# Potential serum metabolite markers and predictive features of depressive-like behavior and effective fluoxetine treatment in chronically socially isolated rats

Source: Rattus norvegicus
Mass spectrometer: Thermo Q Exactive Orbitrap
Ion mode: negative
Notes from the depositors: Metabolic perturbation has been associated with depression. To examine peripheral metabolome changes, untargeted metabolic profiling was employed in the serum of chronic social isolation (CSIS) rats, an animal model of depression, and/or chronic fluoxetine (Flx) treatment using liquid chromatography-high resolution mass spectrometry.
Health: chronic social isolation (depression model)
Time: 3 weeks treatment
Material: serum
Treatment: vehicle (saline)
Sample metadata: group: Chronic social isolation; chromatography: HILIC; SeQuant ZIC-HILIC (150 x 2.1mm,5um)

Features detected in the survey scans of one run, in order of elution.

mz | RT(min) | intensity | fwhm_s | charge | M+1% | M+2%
262.9861 | 6.68 | 2.6e4 | 13 | - | - | -
96.9610 | 6.68 | 2.5e4 | 23 | - | - | -
361.1505 | 6.68 | 2.4e4 | 17 | - | - | -
218.0674 | 6.68 | 2.4e4 | 50 | - | - | -
280.0868 | 6.68 | 2.4e4 | 20 | - | - | -
129.9769 | 6.68 | 2.4e4 | 20 | - | - | -
240.9792 | 6.68 | 2.3e4 | 54 | - | - | -
339.1997 | 6.68 | 2.2e4 | 53 | - | - | -
325.8996 | 6.68 | 2.1e4 | 13 | - | - | -
121.9453 | 6.68 | 1.8e4 | 20 | - | - | -
62.9853 | 6.68 | 1.7e4 | 23 | - | - | -
156.0677 | 6.68 | 1.4e4 | 37 | - | - | -
156.0062 | 6.68 | 1.3e4 | 80 | - | - | -
321.1001 | 6.68 | 1.3e4 | 17 | - | - | -
127.0413 | 6.68 | 1.3e4 | 100 | - | - | -
163.0412 | 6.68 | 1.2e4 | 13 | - | - | -
217.9768 | 6.68 | 8.2e3 | 47 | - | - | -
216.0993 | 6.74 | 3.2e5 | 13 | 1 | 9 | -
187.8617 | 6.74 | 7.4e4 | 13 | - | - | -
808.5508 | 6.74 | 5.5e4 | 10 | - | - | -
173.0940 | 6.74 | 4.9e4 | 13 | - | - | -
189.8589 | 6.74 | 4.7e4 | 13 | - | - | -
239.0776 | 6.74 | 4.2e4 | 27 | - | - | -
291.0892 | 6.74 | 4.1e4 | 17 | - | - | -
792.5548 | 6.74 | 3.9e4 | 23 | - | - | -
214.8807 | 6.74 | 2.5e4 | 10 | - | - | -
141.8691 | 6.74 | 2.4e4 | 27 | - | - | -
140.0113 | 6.74 | 1.1e4 | 117 | - | - | -
197.8085 | 6.79 | 2.2e5 | 10 | - | - | -
195.8115 | 6.79 | 1.9e5 | 10 | - | - | -
187.0426 | 6.79 | 1.5e5 | 17 | - | - | -
199.8057 | 6.79 | 1.1e5 | 10 | - | - | -
193.0724 | 6.79 | 5.6e4 | 23 | - | - | -
256.0676 | 6.79 | 4.1e4 | 17 | - | - | -
186.0463 | 6.79 | 4.1e4 | 13 | - | - | -
322.0950 | 6.79 | 2.4e4 | 40 | - | - | -
259.9628 | 6.79 | 1.8e4 | 87 | - | - | -
748.5293 | 6.85 | 4.3e5 | 10 | 1 | 43 | -
266.0703 | 6.85 | 2.8e5 | 14 | - | - | -
778.5764 | 6.85 | 2.3e5 | 10 | 1 | 44 | -
